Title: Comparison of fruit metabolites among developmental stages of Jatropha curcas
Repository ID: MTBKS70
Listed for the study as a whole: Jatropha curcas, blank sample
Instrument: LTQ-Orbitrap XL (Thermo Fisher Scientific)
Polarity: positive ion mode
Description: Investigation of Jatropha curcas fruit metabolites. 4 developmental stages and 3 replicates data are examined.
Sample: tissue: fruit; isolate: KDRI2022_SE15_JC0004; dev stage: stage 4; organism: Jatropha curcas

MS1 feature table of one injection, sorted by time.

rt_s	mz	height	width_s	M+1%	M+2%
370	223.060	9.0e4	8	-	-
370	525.122	8.8e4	6	-	-
370	541.282	8.2e4	17	-	-
370	179.129	8.0e4	13	-	-
370	197.012	7.1e4	12	-	-
371	175.108	4.1e5	8	-	-
371	342.140	3.5e5	8	16	-
371	162.113	2.5e5	8	-	-
371	310.113	2.4e5	11	-	-
371	885.250	2.0e5	8	28	-
371	282.087	1.8e5	16	-	-
371	667.230	1.4e5	16	30	-
371	249.072	9.1e4	11	-	-
371	367.064	8.4e4	11	-	-
371	176.078	7.9e4	9	-	-
371	247.081	6.7e4	9	-	-
371	370.171	6.7e4	8	-	-
371	384.150	6.2e4	11	-	-
371	106.086	5.9e4	9	-	-
371	684.257	4.9e4	6	-	-
371	577.121	4.7e4	12	-	-
373	204.082	4.3e5	9	-	-
373	290.076	2.8e5	16	24	-
373	204.094	1.9e5	9	-	-
373	256.103	1.9e5	12	-	-
373	325.123	1.7e5	14	-	-
373	204.077	1.5e5	8	-	-
373	149.045	1.5e5	9	-	-
373	205.011	1.2e5	11	-	-
373	565.156	1.2e5	11	-	-
373	325.103	1.2e5	19	-	-
373	204.100	1.2e5	6	-	-
373	204.073	1.0e5	6	-	-
373	210.097	7.5e4	21	-	-
373	443.098	6.9e4	11	-	-
373	306.093	5.9e4	9	-	-
373	475.166	5.0e4	8	-	-
374	135.065	3.8e5	16	-	-
374	143.082	1.9e5	8	-	-
374	159.077	1.8e5	9	-	-
374	818.413	1.6e5	14	62	-
374	112.051	1.3e5	8	-	-
374	427.096	9.9e4	8	-	-
374	371.102	9.2e4	12	-	-
374	283.068	7.0e4	9	-	-
374	295.103	6.6e4	22	-	-
374	415.103	6.0e4	14	-	-
374	513.122	5.3e4	13	-	-
374	551.141	5.2e4	9	-	-
374	261.058	5.1e4	9	-	-
374	405.099	4.6e4	16	-	-
374	199.241	4.6e4	40	-	-
376	204.090	5.2e5	9	-	-
376	263.017	4.5e5	8	-	-
376	192.087	4.3e5	9	-	-
376	242.043	3.2e5	8	-	-
376	177.062	3.1e5	11	-	-
376	371.077	1.7e5	11	-	-
376	429.082	1.3e5	8	-	-
376	158.081	1.3e5	13	-	-
376	161.045	9.6e4	13	-	-
376	215.018	9.2e4	8	-	-
376	476.161	8.3e4	29	-	-
376	511.106	8.3e4	11	-	-
376	407.166	7.8e4	6	-	-
376	148.097	7.8e4	13	-	-
376	214.051	7.6e4	9	-	-
376	265.140	6.8e4	8	-	-
376	233.063	6.0e4	16	-	-
376	134.056	5.8e4	8	-	-
376	363.114	5.6e4	14	-	-
376	379.089	5.4e4	9	-	-
376	311.097	5.0e4	17	-	-
376	329.108	4.6e4	14	-	-
376	265.112	4.4e4	45	-	-
377	478.177	2.8e5	8	-	-
377	123.065	2.7e5	10	-	-
377	105.055	2.0e5	10	-	-
377	351.069	1.9e5	6	-	-
377	261.001	1.7e5	10	-	-
377	207.050	1.4e5	10	-	-
377	497.091	1.1e5	9	-	-
377	253.627	1.1e5	7	-	-
377	353.085	9.6e4	8	-	-
377	513.086	8.9e4	8	-	-
377	637.141	8.2e4	19	-	-
377	229.130	8.1e4	6	-	-
377	309.082	7.7e4	11	-	-
377	357.098	7.3e4	8	-	-
377	244.093	5.7e4	9	-	-
377	605.133	5.3e4	8	-	-
377	192.056	5.2e4	11	-	-
377	235.093	5.0e4	16	-	-
377	236.077	4.6e4	6	-	-
377	178.108	4.4e4	11	-	-
377	225.061	4.4e4	8	-	-
379	546.203	2.0e5	8	-	-
379	332.146	1.4e5	7	-	-
379	341.066	1.3e5	7	-	-
379	506.246	1.3e5	7	-	-
379	147.085	1.1e5	8	-	-
379	519.178	8.9e4	10	-	-
379	280.103	8.6e4	16	-	-
379	727.209	6.1e4	11	-	-
379	330.140	6.1e4	10	-	-
379	285.118	5.6e4	10	-	-
379	429.240	4.3e4	14	-	-
381	228.108	4.0e5	16	9	-
381	488.198	2.3e5	8	-	-
381	981.976	1.3e5	10	24	-
381	783.218	1.3e5	10	-	-
381	307.043	1.3e5	8	-	-
381	201.993	1.3e5	11	-	-
381	518.208	1.2e5	8	-	-
381	286.113	8.9e4	8	-	-
381	452.129	6.4e4	11	-	-
381	281.071	4.9e4	13	-	-
383	476.198	5.8e4	8	-	-
383	541.141	5.6e4	22	-	-
383	696.726	4.8e4	17	-	-
384	272.134	5.0e5	8	-	-
384	251.076	3.6e5	13	10	22
384	300.165	2.2e5	8	-	-
384	471.182	1.5e5	8	-	-
384	1408.433	1.1e5	15	48	-
384	269.087	1.1e5	12	-	-
384	1046.389	9.9e4	17	-	-
384	1227.366	7.8e4	15	31	-
384	381.090	7.7e4	36	-	-
384	175.071	5.0e4	6	-	-
384	875.774	5.0e4	15	-	-
386	523.187	4.4e5	15	19	-
386	885.249	1.3e5	13	33	-
386	1369.474	1.1e5	10	63	24
386	1047.303	1.1e5	11	-	-
386	164.092	7.2e4	8	-	-
386	1206.437	6.5e4	13	52	-
386	223.060	6.0e4	11	-	-
386	1029.292	5.0e4	7	-	-
386	618.236	4.6e4	13	-	-
386	157.061	4.5e4	6	-	-
387	505.177	5.3e5	13	20	-
387	363.069	4.6e5	10	14	7
387	259.081	3.6e5	13	13	-
387	307.103	3.5e5	13	12	-
387	361.134	3.5e5	13	14	-
387	705.186	3.3e5	10	22	-
387	649.219	3.0e5	7	27	-
387	116.071	2.9e5	5	-	-
387	525.122	2.8e5	10	19	-
387	271.081	2.4e5	10	15	-
387	1027.357	2.4e5	11	35	16
387	684.256	1.8e5	10	36	-
387	847.294	1.3e5	10	39	-
387	374.166	1.1e5	11	-	-
387	864.320	1.1e5	13	29	-
387	277.092	1.0e5	13	-	-
387	385.171	1.0e5	13	-	-
387	687.175	1.0e5	7	-	-
387	867.239	9.0e4	10	-	-
387	247.081	8.8e4	10	-	-
387	436.342	7.6e4	22	-	-
387	527.159	7.5e4	11	-	-
387	1117.389	6.3e4	7	88	-
389	667.230	1.8e5	10	26	-
389	516.193	1.4e5	10	23	-
389	325.121	1.3e5	10	-	-
389	325.106	1.3e5	8	-	-
389	200.092	1.1e5	10	-	-
389	730.298	9.9e4	11	37	-
389	381.070	9.7e4	15	-	-
389	1026.373	8.2e4	11	-	-
389	360.159	8.0e4	17	-	-
389	666.246	7.5e4	8	-	-
389	846.310	7.1e4	12	-	-
389	360.142	7.0e4	17	-	-
389	360.140	5.8e4	23	-	-
389	370.171	5.6e4	11	-	-
389	234.097	5.3e4	10	-	-
389	273.137	5.2e4	13	-	-
389	1198.917	4.9e4	7	-	-
391	504.193	4.9e5	10	17	-
391	220.082	4.0e5	10	-	-
391	458.187	2.3e5	8	-	-
391	1407.430	2.1e5	15	-	-
391	205.071	8.6e4	17	-	-
391	386.166	7.6e4	17	-	-
391	1049.340	6.1e4	17	59	-
391	1217.392	5.6e4	11	-	-
391	1039.336	4.9e4	13	-	-
391	867.284	4.7e4	15	146	-
391	1048.307	4.6e4	10	-	-
392	707.222	2.8e5	20	30	-
392	1386.501	1.9e5	17	62	25
392	533.155	1.5e5	10	37	-
392	704.214	1.3e5	10	64	-
392	362.097	1.3e5	14	28	-
392	1051.315	9.3e4	10	41	-
392	580.209	8.2e4	9	-	-
392	696.225	7.2e4	12	-	-
392	525.166	7.2e4	10	40	-
392	1046.834	5.1e4	15	-	-
394	593.193	2.5e5	10	21	-
394	547.145	2.3e5	12	20	-
394	709.198	2.1e5	12	21	-
394	354.108	1.1e5	12	-	-
394	211.552	9.5e4	19	-	-
394	207.061	7.9e4	9	-	-
394	712.200	7.0e4	15	-	-
394	203.563	5.8e4	12	-	-
394	610.219	5.0e4	10	-	-
394	1152.533	4.9e4	17	107	-
394	219.538	4.7e4	22	-	-
396	770.153	4.4e5	10	22	-
396	138.055	3.9e5	7	-	-
396	547.235	3.0e5	9	-	-
396	367.082	2.7e5	16	18	-
396	161.092	2.5e5	10	-	-
396	657.245	2.0e5	9	22	-
396	457.077	1.6e5	12	-	-
396	1112.271	1.5e5	9	31	-
396	423.090	1.5e5	10	-	-
396	981.474	1.4e5	17	112	-
396	402.161	1.2e5	10	-	-
396	113.071	8.0e4	9	-	-
396	370.083	7.1e4	18	-	-
396	477.181	6.5e4	7	-	-
396	360.186	6.5e4	9	-	-
396	381.094	6.0e4	26	-	-
396	765.206	5.8e4	12	-	-
396	631.148	5.5e4	12	-	-
398	332.155	5.1e5	9	10	-
398	147.022	2.2e5	7	-	-
398	222.097	1.5e5	10	-	-
398	236.113	1.4e5	9	-	-
398	695.201	1.4e5	9	30	-
398	337.110	8.6e4	9	-	-
398	148.097	6.6e4	19	-	-
398	303.065	4.7e4	19	-	-
399	270.118	4.1e5	12	-	-
399	335.064	3.9e5	9	14	-
399	677.180	1.1e5	7	-	-
399	474.124	9.3e4	9	-	-
399	274.103	7.5e4	7	-	-
399	192.087	7.2e4	9	-	-
401	137.081	4.7e5	16	-	-
401	132.077	2.5e5	7	-	-
401	171.077	2.3e5	9	-	-
401	134.045	2.0e5	11	-	-
401	165.076	1.5e5	11	-	-
401	573.124	9.4e4	16	-	-
401	203.032	8.5e4	7	-	-
401	204.123	7.9e4	7	-	-
401	176.055	7.8e4	11	-	-
401	182.102	7.4e4	9	-	-
401	276.048	6.9e4	17	-	-
401	465.993	6.0e4	16	-	-
401	624.198	5.5e4	9	-	-
401	441.171	5.1e4	7	-	-
401	645.128	4.7e4	7	-	-
401	326.109	4.5e4	9	-	-
401	663.120	4.5e4	10	-	-
403	755.246	4.4e5	9	30	-
403	793.202	2.6e5	10	26	-
403	167.092	2.4e5	10	-	-
403	772.272	2.1e5	9	27	-
403	149.081	2.0e5	9	-	-
403	138.061	1.2e5	10	-	-
403	397.092	6.1e4	9	-	-
403	352.088	5.5e4	9	-	-
403	205.047	5.1e4	9	-	-
403	337.035	5.0e4	9	-	-
403	208.053	4.9e4	21	-	-
405	247.043	4.8e5	23	9	-
405	746.329	2.8e5	21	44	-
405	131.070	1.1e5	14	-	-
405	306.049	1.0e5	7	-	-
405	263.010	7.0e4	10	-	-
405	334.066	6.0e4	21	-	-
405	263.022	5.7e4	9	-	-
405	263.023	4.8e4	23	-	-
406	138.058	4.8e5	9	-	-
406	225.061	4.8e5	16	-	-
406	176.011	3.7e5	9	-	-
406	138.051	2.2e5	10	-	-
406	138.060	1.9e5	9	-	-
406	321.003	1.8e5	17	-	-
406	411.071	1.4e5	25	-	-
406	445.193	1.3e5	10	41	-
406	139.052	1.2e5	10	-	-
406	241.155	1.1e5	7	-	-
406	138.063	7.7e4	9	-	-
406	429.082	7.6e4	23	-	-
406	578.597	5.6e4	28	-	-
406	742.262	4.4e4	7	-	-
408	372.545	3.8e5	10	23	-
408	218.102	3.1e5	10	-	-
408	143.082	2.3e5	9	-	-
408	119.070	1.6e5	15	-	-
408	205.090	1.4e5	8	-	-
408	437.051	1.3e5	14	-	-
408	605.204	1.1e5	12	-	-
408	189.051	9.5e4	10	-	-
408	571.235	9.2e4	8	-	-
408	471.096	8.1e4	15	-	-
408	473.072	6.3e4	14	-	-
408	173.034	5.0e4	19	-	-
408	487.070	4.9e4	15	-	-
408	348.072	4.6e4	12	-	-
408	609.191	4.4e4	7	-	-
410	744.083	2.8e5	10	19	-
410	277.014	1.8e5	17	-	-
410	299.160	1.8e5	8	-	-
410	177.034	1.4e5	28	-	-
410	126.066	1.2e5	10	-	-
410	455.061	1.0e5	14	-	-
410	356.061	1.0e5	12	-	-
410	339.014	8.0e4	17	-	-
410	130.008	7.3e4	30	-	-
410	152.521	5.5e4	17	-	-
410	291.119	5.5e4	17	-	-
410	267.107	5.4e4	23	-	-
410	244.034	5.4e4	14	-	-
411	1139.653	2.3e5	33	-	-
411	490.177	1.8e5	18	-	-
411	580.154	1.7e5	10	26	-
411	511.106	1.7e5	18	-	-
411	381.061	9.7e4	19	-	-
411	263.011	6.3e4	10	-	-
411	337.071	5.4e4	24	-	-
411	275.994	4.5e4	9	-	-
413	202.107	3.4e5	9	-	-
413	158.003	3.4e5	28	-	-
413	887.288	2.8e5	9	30	-
413	201.993	2.6e5	30	7	-
413	130.086	2.5e5	9	-	-
413	272.088	2.1e5	9	-	-
413	904.315	1.6e5	7	30	-
413	925.244	1.5e5	9	27	-
413	295.129	8.1e4	9	-	-
413	213.064	7.0e4	9	-	-
413	517.224	5.9e4	10	-	-
413	735.220	5.7e4	9	-	-
413	834.909	5.3e4	23	-	-
413	786.252	4.6e4	9	-	-
415	228.108	4.6e5	9	-	-
415	233.063	2.3e5	9	-	-
415	918.294	2.0e5	11	37	-
415	939.223	1.9e5	7	42	-
415	235.081	1.7e5	11	-	-
415	445.113	1.6e5	7	-	-
415	441.082	1.4e5	9	17	-
415	291.048	1.3e5	9	-	-
415	325.035	1.3e5	9	-	-
415	281.045	9.8e4	9	-	-
415	901.268	9.8e4	11	47	-
415	344.155	8.4e4	18	-	-
415	459.093	8.2e4	7	-	-
415	232.129	7.4e4	7	-	-
417	206.102	5.2e5	9	-	-
417	129.055	3.7e5	9	-	-
417	164.055	2.4e5	9	-	-
417	415.103	2.0e5	7	-	-
417	131.118	1.7e5	7	-	-
417	1140.656	1.5e5	37	39	12
417	365.085	8.2e4	14	-	-
417	371.113	5.3e4	9	-	-
417	578.931	5.2e4	19	-	-
417	324.165	4.9e4	11	-	-
417	200.044	4.5e4	19	-	-
418	101.060	4.8e5	14	-	-
418	385.092	3.2e5	7	-	-
418	260.017	1.6e5	9	-	-
418	295.024	1.5e5	21	-	-
418	341.102	8.5e4	5	-	-
418	312.071	5.4e4	7	-	-
418	829.393	5.3e4	21	107	-
418	134.987	5.0e4	30	-	-
418	395.166	4.7e4	7	-	-
418	130.526	4.4e4	19	-	-
420	222.061	4.3e5	9	-	-
420	355.082	4.2e5	6	-	-
420	270.118	3.9e5	18	12	-
420	221.024	1.9e5	23	-	-
420	325.071	1.8e5	7	-	-
420	203.053	1.6e5	9	-	-
420	302.109	9.5e4	9	-	-
420	151.060	9.2e4	9	-	-
420	189.016	6.6e4	7	-	-
420	425.069	6.4e4	13	-	-
420	319.161	6.3e4	11	-	-
420	404.140	5.4e4	14	-	-
420	444.032	5.1e4	23	-	-
420	281.081	4.7e4	9	-	-
422	188.067	4.0e5	7	-	-
422	543.132	2.9e5	5	-	-
422	295.102	2.8e5	13	-	-
422	348.140	2.6e5	9	-	-
422	464.187	2.2e5	7	-	-
422	236.149	1.5e5	7	-	-
